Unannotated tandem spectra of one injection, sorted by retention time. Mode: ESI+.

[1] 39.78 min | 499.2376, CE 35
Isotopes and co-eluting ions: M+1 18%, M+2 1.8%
Peak m/z | 481.2769 | 338.9728 | 160.9059 | 480.4869 | 319.2568 | 323.0425 | 337.1429 | 143.1030 | 335.2162 | 321.2693 | 463.2297 | 318.6557 | 490.2216 | 301.0750
Abundance | 100 | 75 | 59 | 44 | 42 | 33 | 31 | 29 | 27 | 21 | 20 | 18 | 16 | 16

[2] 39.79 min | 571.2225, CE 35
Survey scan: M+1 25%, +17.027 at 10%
Peak m/z | 377.0259 | 553.0491 | 424.8466 | 395.0260 | 230.9766 | 359.0463 | 406.9913 | 341.1505 | 389.0892 | 305.0438 | 534.9374 | 248.7965 | 551.9559 | 449.2881
Abundance | 100 | 60 | 58 | 45 | 39 | 30 | 24 | 14 | 14 | 12 | 11 | 8 | 8 | 7

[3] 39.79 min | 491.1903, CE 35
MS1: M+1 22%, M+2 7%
Peak m/z | 473.2886 | 315.2224 | 472.4413 | 160.9461 | 323.1694 | 455.1628 | 163.0428 | 311.1172 | 446.3318 | 341.2602 | 447.3366 | 431.0865 | 287.2799 | 242.1861
Abundance | 100 | 55 | 52 | 48 | 48 | 47 | 37 | 34 | 28 | 27 | 22 | 19 | 17 | 15

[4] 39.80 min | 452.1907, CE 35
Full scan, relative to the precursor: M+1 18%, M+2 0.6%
Peak m/z | 288.2283 | 270.2300 | 144.0261 | 408.3857 | 306.2679
Abundance | 100 | 33 | 10 | 5 | 4

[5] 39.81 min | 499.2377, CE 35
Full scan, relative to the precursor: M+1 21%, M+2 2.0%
Peak m/z | 338.8727 | 320.8917 | 481.3842 | 160.9750 | 336.9830 | 319.0883 | 143.0438 | 162.9503 | 335.1147 | 490.4304 | 301.0376 | 182.1470 | 463.3356 | 303.0361
Abundance | 100 | 80 | 78 | 61 | 32 | 29 | 29 | 18 | 18 | 15 | 14 | 13 | 13 | 12

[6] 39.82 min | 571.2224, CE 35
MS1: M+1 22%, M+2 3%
Peak m/z | 377.0544 | 553.2753 | 424.8385 | 394.8931 | 552.3969 | 231.0888 | 407.0815 | 359.1708 | 389.0270 | 535.3535 | 305.2622 | 248.7312 | 449.4114 | 562.2992
Abundance | 100 | 54 | 50 | 38 | 36 | 35 | 29 | 24 | 20 | 15 | 13 | 12 | 12 | 11

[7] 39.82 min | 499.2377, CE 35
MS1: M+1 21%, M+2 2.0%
Peak m/z | 308.0916 | 482.3378 | 344.2820 | 464.3112 | 490.6634 | 343.2117 | 338.3168 | 160.8964 | 193.0074 | 233.1846 | 362.3028 | 440.3969 | 368.2211 | 446.2841
Abundance | 100 | 85 | 17 | 16 | 16 | 14 | 13 | 11 | 9 | 9 | 8 | 7 | 6 | 6

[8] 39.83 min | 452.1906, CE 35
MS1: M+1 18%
Peak m/z | 288.1550 | 270.1433 | 144.0870 | 306.2612 | 408.2370
Abundance | 100 | 34 | 14 | 6 | 6

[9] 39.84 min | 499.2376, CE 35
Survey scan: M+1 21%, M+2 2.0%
Peak m/z | 320.8022 | 481.2646 | 339.0439 | 160.8564 | 322.7034 | 143.0233 | 319.0817 | 301.0409 | 182.0139 | 490.3909 | 337.1583 | 480.4664 | 338.4028 | 335.0828
Abundance | 100 | 84 | 74 | 61 | 43 | 35 | 29 | 22 | 20 | 19 | 18 | 18 | 17 | 17

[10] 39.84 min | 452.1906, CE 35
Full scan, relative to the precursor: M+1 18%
Peak m/z | 288.1766 | 270.1802 | 289.2495 | 144.0040 | 271.2318 | 306.2003 | 408.2834
Abundance | 100 | 30 | 24 | 11 | 7 | 6 | 6

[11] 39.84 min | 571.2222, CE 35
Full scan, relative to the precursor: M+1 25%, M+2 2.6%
Peak m/z | 376.9974 | 552.5140 | 395.1136 | 553.2845 | 424.9965 | 359.0083 | 231.1117 | 406.8345 | 534.7588 | 388.6857 | 394.3826 | 249.0900 | 546.4088 | 323.1490
Abundance | 100 | 47 | 36 | 35 | 33 | 32 | 29 | 27 | 24 | 23 | 19 | 14 | 13 | 10

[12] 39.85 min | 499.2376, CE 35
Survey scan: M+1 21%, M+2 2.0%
Peak m/z | 307.9786 | 482.3634 | 491.0573 | 343.1878 | 362.3865 | 481.7354 | 193.0371 | 336.2594 | 464.3521 | 418.8483 | 447.0014 | 160.9261 | 334.1732 | 462.3297
Abundance | 100 | 66 | 23 | 22 | 17 | 14 | 14 | 11 | 11 | 10 | 9 | 9 | 9 | 8

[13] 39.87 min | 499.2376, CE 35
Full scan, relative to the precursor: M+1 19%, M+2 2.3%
Peak m/z | 338.8120 | 320.9590 | 481.3240 | 160.9746 | 322.9929 | 143.1164 | 480.4508 | 182.0625 | 162.9099 | 490.3466 | 318.6628 | 320.3227 | 301.0052 | 335.2415
Abundance | 100 | 71 | 66 | 51 | 31 | 26 | 24 | 23 | 19 | 19 | 18 | 17 | 16 | 12

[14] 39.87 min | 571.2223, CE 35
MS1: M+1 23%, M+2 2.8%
Peak m/z | 553.1332 | 377.1952 | 395.1218 | 406.8940 | 389.0350 | 231.1684 | 552.2899 | 425.0663 | 248.8716 | 424.4390 | 358.6511 | 535.2338 | 304.6680 | 340.7794
Abundance | 100 | 78 | 66 | 38 | 37 | 31 | 27 | 24 | 21 | 19 | 18 | 16 | 13 | 12

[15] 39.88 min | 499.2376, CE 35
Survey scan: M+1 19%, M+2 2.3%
Peak m/z | 482.2297 | 308.1379 | 490.7067 | 344.3795 | 343.3886 | 354.3029 | 179.0220 | 464.4037 | 491.6617 | 371.3040 | 483.1991 | 193.2175 | 320.7951 | 456.4102
Abundance | 100 | 88 | 49 | 22 | 17 | 14 | 13 | 12 | 10 | 9 | 9 | 9 | 8 | 8

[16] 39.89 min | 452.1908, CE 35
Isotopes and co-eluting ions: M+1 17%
Peak m/z | 288.2550 | 270.1383 | 144.1043 | 306.2751 | 408.2089
Abundance | 100 | 30 | 11 | 6 | 6

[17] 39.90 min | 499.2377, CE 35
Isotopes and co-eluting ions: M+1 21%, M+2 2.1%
Peak m/z | 481.0786 | 338.9897 | 320.8794 | 160.8578 | 181.9750 | 322.7031 | 318.8362 | 143.0829 | 301.0034 | 335.1635 | 462.9806 | 162.9037 | 164.9664 | 489.7566
Abundance | 100 | 94 | 92 | 66 | 43 | 42 | 32 | 30 | 22 | 16 | 15 | 14 | 8 | 8

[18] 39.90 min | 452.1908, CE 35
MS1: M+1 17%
Peak m/z | 288.1534 | 270.1570 | 289.2218 | 144.0096 | 271.2273 | 408.3313 | 306.2234
Abundance | 100 | 34 | 24 | 12 | 7 | 7 | 5

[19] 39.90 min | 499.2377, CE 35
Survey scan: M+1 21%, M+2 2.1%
Peak m/z | 482.2834 | 308.0625 | 344.1758 | 464.4002 | 339.2158 | 428.3621 | 368.1266 | 452.2433 | 491.8680 | 338.2453 | 396.6583 | 440.3488 | 179.0093 | 354.1756
Abundance | 100 | 81 | 16 | 14 | 13 | 13 | 11 | 11 | 11 | 9 | 8 | 8 | 7 | 7

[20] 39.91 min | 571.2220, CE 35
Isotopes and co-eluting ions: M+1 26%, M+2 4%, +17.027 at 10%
Peak m/z | 377.1154 | 553.2613 | 552.2120 | 424.7836 | 535.1542 | 406.9255 | 389.0178 | 359.1447 | 394.6944 | 448.0147 | 231.0942 | 395.3239 | 302.7230 | 527.4436
Abundance | 100 | 96 | 72 | 68 | 43 | 42 | 42 | 41 | 31 | 30 | 28 | 24 | 18 | 16

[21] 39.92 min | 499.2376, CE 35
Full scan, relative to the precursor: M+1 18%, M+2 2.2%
Peak m/z | 481.0689 | 338.9084 | 320.8612 | 161.0298 | 143.0700 | 318.9823 | 182.0378 | 335.0898 | 163.0792 | 463.3164 | 336.9467 | 323.2016 | 490.1231 | 301.1303
Abundance | 100 | 81 | 81 | 64 | 35 | 29 | 21 | 21 | 19 | 17 | 14 | 13 | 13 | 11

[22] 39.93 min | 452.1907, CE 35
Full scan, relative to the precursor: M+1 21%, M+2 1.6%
Peak m/z | 288.1556 | 270.1779 | 289.1232 | 144.0290 | 408.2198 | 271.2563 | 306.1796
Abundance | 100 | 33 | 17 | 11 | 6 | 6 | 5

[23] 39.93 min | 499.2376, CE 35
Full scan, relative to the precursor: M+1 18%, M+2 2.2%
Peak m/z | 308.1250 | 482.4100 | 179.0600 | 192.9810 | 464.4333 | 343.2870 | 481.7901 | 491.3070 | 467.8671 | 437.7456 | 462.5479 | 320.0398 | 324.3823 | 483.3900
Abundance | 100 | 66 | 19 | 16 | 16 | 13 | 13 | 11 | 11 | 10 | 8 | 8 | 7 | 7

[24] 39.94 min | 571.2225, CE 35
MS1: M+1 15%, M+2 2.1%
Peak m/z | 377.0986 | 552.3296 | 553.3117 | 231.0500 | 394.7198 | 554.4409 | 407.2428 | 425.0396 | 561.4111 | 424.3748 | 389.0471 | 449.2687 | 358.7408 | 323.1486
Abundance | 100 | 90 | 76 | 70 | 59 | 47 | 43 | 34 | 33 | 32 | 31 | 27 | 27 | 26

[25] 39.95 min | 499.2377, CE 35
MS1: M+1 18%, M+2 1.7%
Peak m/z | 338.8586 | 160.8767 | 481.3853 | 320.9908 | 322.8435 | 181.9471 | 143.1028 | 318.9849 | 337.0774 | 162.9780 | 335.1310 | 320.2720 | 300.9785 | 462.9038
Abundance | 100 | 83 | 73 | 70 | 59 | 35 | 30 | 28 | 21 | 19 | 19 | 17 | 14 | 12

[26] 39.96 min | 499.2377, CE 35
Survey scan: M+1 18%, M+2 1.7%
Peak m/z | 308.1984 | 482.2497 | 339.0666 | 193.1253 | 338.1491 | 178.9366 | 342.8574 | 354.3265 | 490.8193 | 440.2368 | 464.1153 | 290.2557 | 418.3388 | 251.9624
Abundance | 100 | 71 | 17 | 16 | 15 | 11 | 11 | 9 | 8 | 8 | 8 | 5 | 5 | 5

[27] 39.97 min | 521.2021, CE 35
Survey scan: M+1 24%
Peak m/z | 345.2753 | 163.0619 | 503.3719 | 502.1941 | 475.1985 | 359.2147 | 477.2217 | 251.0060
Abundance | 100 | 26 | 19 | 8 | 6 | 5 | 4 | 4

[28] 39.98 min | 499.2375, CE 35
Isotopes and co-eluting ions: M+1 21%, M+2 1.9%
Peak m/z | 481.2236 | 339.0566 | 320.9469 | 161.0195 | 322.6958 | 319.0332 | 162.9926 | 143.0165 | 320.2506 | 182.1180 | 463.3563 | 337.2271 | 490.0441 | 300.9865
Abundance | 100 | 96 | 70 | 60 | 50 | 34 | 31 | 28 | 23 | 21 | 19 | 19 | 17 | 14

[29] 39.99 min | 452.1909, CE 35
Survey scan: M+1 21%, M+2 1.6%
Peak m/z | 288.1768 | 270.2292 | 144.0914 | 306.1995 | 408.3445
Abundance | 100 | 32 | 11 | 6 | 6

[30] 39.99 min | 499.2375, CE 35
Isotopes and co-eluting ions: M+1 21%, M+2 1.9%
Peak m/z | 308.0668 | 482.0874 | 193.1219 | 161.0204 | 338.1267 | 178.9900 | 490.8534 | 412.2306 | 339.3340 | 464.4346 | 353.9560 | 368.4243 | 453.7932 | 483.5658
Abundance | 100 | 63 | 19 | 14 | 14 | 13 | 10 | 10 | 9 | 8 | 7 | 7 | 6 | 6

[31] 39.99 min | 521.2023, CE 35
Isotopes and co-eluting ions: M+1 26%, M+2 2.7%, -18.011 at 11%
Peak m/z | 345.2363 | 503.3193 | 163.0479 | 502.2027 | 359.0292 | 251.1727 | 389.0416 | 273.1567 | 477.1772 | 489.0435
Abundance | 100 | 40 | 24 | 15 | 12 | 5 | 5 | 5 | 5 | 4

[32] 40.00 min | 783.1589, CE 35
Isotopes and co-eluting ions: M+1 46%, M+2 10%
Peak m/z | 535.1597 | 287.0892 | 517.1793 | 765.2397 | 577.2141 | 559.2152
Abundance | 100 | 30 | 8 | 6 | 5 | 4

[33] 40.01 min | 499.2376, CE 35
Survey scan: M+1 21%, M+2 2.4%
Peak m/z | 481.2307 | 338.8876 | 320.9897 | 160.9437 | 480.4518 | 143.0198 | 334.9333 | 318.9219 | 323.1281 | 182.0033 | 337.0992 | 232.1724 | 173.1507 | 300.9834
Abundance | 100 | 69 | 68 | 56 | 35 | 29 | 23 | 21 | 20 | 14 | 14 | 13 | 13 | 13

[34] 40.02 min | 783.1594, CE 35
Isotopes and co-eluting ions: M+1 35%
Peak m/z | 535.1653 | 287.1533 | 517.1428 | 329.1696 | 765.1983 | 559.3012 | 577.2256
Abundance | 100 | 30 | 8 | 6 | 6 | 5 | 5

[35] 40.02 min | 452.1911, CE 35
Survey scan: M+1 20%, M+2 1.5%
Peak m/z | 288.1478 | 270.1167 | 144.0364 | 306.2844
Abundance | 100 | 33 | 9 | 5

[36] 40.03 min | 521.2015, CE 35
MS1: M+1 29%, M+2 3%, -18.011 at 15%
Peak m/z | 345.3038 | 163.0798 | 503.3632 | 502.3998 | 251.0524 | 359.3039 | 511.5561 | 344.2704 | 485.1705 | 512.5030 | 358.4196
Abundance | 100 | 42 | 37 | 16 | 12 | 7 | 7 | 6 | 5 | 4 | 4

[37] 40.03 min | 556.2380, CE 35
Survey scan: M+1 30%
Peak m/z | 358.9769 | 341.2094 | 538.3823 | 432.2550 | 502.7164 | 431.2775 | 539.5450 | 546.7215 | 512.4097 | 511.1916 | 311.1265 | 523.6933 | 537.4018 | 394.2577
Abundance | 100 | 36 | 27 | 24 | 14 | 12 | 10 | 9 | 9 | 9 | 9 | 7 | 7 | 7

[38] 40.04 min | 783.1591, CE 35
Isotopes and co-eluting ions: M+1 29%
Peak m/z | 535.1650 | 287.1068 | 517.2131 | 765.1845 | 329.1955 | 577.1646
Abundance | 100 | 27 | 7 | 5 | 5 | 5

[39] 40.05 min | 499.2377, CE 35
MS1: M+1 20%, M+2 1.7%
Peak m/z | 481.3446 | 338.8061 | 320.9245 | 480.5050 | 161.0020 | 232.1293 | 463.1448 | 322.8267 | 143.0802 | 455.2830 | 335.3055 | 319.0951 | 320.2180 | 182.0782
Abundance | 100 | 74 | 72 | 53 | 51 | 37 | 35 | 34 | 25 | 22 | 22 | 20 | 16 | 15

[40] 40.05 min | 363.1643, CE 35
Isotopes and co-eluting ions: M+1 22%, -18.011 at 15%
Peak m/z | 345.1115 | 182.9682 | 200.8875
Abundance | 100 | 10 | 5

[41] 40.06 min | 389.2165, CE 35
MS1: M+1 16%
Peak m/z | 209.0898 | 226.9650 | 191.0848 | 149.0816 | 371.2207 | 163.1382 | 173.2091 | 343.2480 | 372.2774 | 327.3337
Abundance | 100 | 35 | 22 | 9 | 8 | 8 | 5 | 4 | 4 | 4

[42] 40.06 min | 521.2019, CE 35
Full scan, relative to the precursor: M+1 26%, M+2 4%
Peak m/z | 345.3365 | 163.0091 | 503.2967 | 502.4080 | 251.1210 | 359.1141 | 445.3027 | 344.2540 | 341.3362 | 322.9540 | 512.3914 | 511.5989 | 358.1075 | 255.1631
Abundance | 100 | 71 | 44 | 17 | 16 | 13 | 10 | 10 | 9 | 9 | 9 | 9 | 7 | 6

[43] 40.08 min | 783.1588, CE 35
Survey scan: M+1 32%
Peak m/z | 535.1859 | 287.1947 | 517.1392 | 765.2043 | 329.1770 | 577.2283
Abundance | 100 | 29 | 8 | 5 | 5 | 5

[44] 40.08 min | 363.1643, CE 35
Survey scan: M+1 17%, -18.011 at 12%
Peak m/z | 345.1284 | 182.9428 | 200.9617
Abundance | 100 | 11 | 6

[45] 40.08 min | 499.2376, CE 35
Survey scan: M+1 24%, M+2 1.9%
Peak m/z | 481.2845 | 338.7537 | 480.4700 | 160.9491 | 321.0350 | 322.7726 | 319.1149 | 143.0779 | 335.1920 | 232.2019 | 336.8447 | 463.3717 | 367.0162 | 162.9900
Abundance | 100 | 47 | 38 | 35 | 30 | 20 | 16 | 16 | 14 | 13 | 12 | 11 | 11 | 10

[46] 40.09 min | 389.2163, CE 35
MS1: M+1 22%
Peak m/z | 209.0792 | 227.1136 | 191.0916 | 149.0638 | 163.0567 | 371.0855 | 173.1534
Abundance | 100 | 30 | 22 | 8 | 7 | 6 | 6

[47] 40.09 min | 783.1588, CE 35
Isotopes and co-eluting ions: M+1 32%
Peak m/z | 535.1472 | 287.0453 | 536.1992 | 517.1628 | 329.1084 | 765.1050 | 577.1148 | 559.2194
Abundance | 100 | 26 | 11 | 9 | 8 | 7 | 5 | 5

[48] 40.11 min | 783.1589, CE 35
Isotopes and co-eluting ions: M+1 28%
Peak m/z | 535.1671 | 287.0758 | 517.2424 | 329.1790 | 765.2369 | 577.1967
Abundance | 100 | 31 | 8 | 6 | 5 | 4

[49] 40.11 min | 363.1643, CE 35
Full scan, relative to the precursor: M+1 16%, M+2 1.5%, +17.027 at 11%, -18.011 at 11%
Peak m/z | 345.1290 | 183.0045 | 200.8268
Abundance | 100 | 9 | 5

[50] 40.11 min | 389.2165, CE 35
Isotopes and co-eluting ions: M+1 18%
Peak m/z | 209.0759 | 226.9997 | 191.1456 | 149.0646 | 163.1476 | 173.1378 | 371.2583
Abundance | 100 | 28 | 23 | 7 | 6 | 5 | 5

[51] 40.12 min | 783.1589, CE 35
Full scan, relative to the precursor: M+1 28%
Peak m/z | 535.1681 | 287.1304 | 517.1642 | 765.0815 | 536.2821 | 329.1025 | 577.1331
Abundance | 100 | 26 | 8 | 7 | 7 | 6 | 5

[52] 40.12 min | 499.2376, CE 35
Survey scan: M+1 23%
Peak m/z | 481.1978 | 338.9089 | 480.2469 | 160.8051 | 321.2622 | 318.9811 | 335.0879 | 454.4084 | 455.4401 | 143.1525 | 489.8622 | 463.2366 | 462.3650 | 322.9617
Abundance | 100 | 46 | 45 | 34 | 24 | 22 | 20 | 20 | 18 | 17 | 14 | 14 | 14 | 13

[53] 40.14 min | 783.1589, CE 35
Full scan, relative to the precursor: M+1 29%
Peak m/z | 535.1230 | 287.1613 | 517.2503 | 329.1894 | 577.1220 | 765.1003
Abundance | 100 | 34 | 7 | 5 | 5 | 4

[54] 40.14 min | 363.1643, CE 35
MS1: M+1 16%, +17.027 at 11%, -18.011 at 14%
Peak m/z | 345.1169 | 182.9458 | 200.9144
Abundance | 100 | 9 | 5

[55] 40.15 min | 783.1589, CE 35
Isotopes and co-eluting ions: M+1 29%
Peak m/z | 535.1415 | 287.0879 | 536.2209 | 517.1298 | 329.0978 | 577.1249 | 765.2579 | 288.2088
Abundance | 100 | 32 | 25 | 9 | 7 | 6 | 6 | 6

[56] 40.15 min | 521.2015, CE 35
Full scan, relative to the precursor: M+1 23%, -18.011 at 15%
Peak m/z | 162.9998 | 345.3250 | 503.3359 | 344.2482 | 273.0120 | 502.3263 | 497.0872 | 359.0619 | 485.0233 | 512.2647 | 477.2912 | 387.2087 | 340.4077 | 455.2427
Abundance | 100 | 93 | 58 | 30 | 22 | 21 | 14 | 11 | 11 | 11 | 11 | 9 | 9 | 8

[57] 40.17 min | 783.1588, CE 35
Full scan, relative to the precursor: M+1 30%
Peak m/z | 535.1516 | 287.1378 | 517.2433 | 329.1525 | 577.0734 | 765.1273
Abundance | 100 | 33 | 8 | 5 | 5 | 4

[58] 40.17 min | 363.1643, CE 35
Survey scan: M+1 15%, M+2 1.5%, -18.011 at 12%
Peak m/z | 345.1120 | 182.9463 | 201.0150
Abundance | 100 | 7 | 4

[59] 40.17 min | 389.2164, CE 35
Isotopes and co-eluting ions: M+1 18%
Peak m/z | 209.1107 | 226.8635 | 191.0620 | 149.0237 | 163.1064 | 173.1186
Abundance | 100 | 36 | 23 | 9 | 6 | 5

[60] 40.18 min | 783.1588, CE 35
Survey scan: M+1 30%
Peak m/z | 535.1406 | 287.0973 | 517.1806 | 329.2044 | 765.1132 | 536.1823 | 577.1415 | 559.1685
Abundance | 100 | 29 | 10 | 8 | 7 | 6 | 5 | 4

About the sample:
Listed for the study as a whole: Petroselinum crispum, blank sample
Instrument: LTQ-FT (Thermo Fisher Scientific)
This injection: cultivar: Paramount; organism: Petroselinum crispum; treatment: cultivation shelf grown, 34S labeled; tissue: shoot
Data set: LC-MS analysis of parsley
Accession: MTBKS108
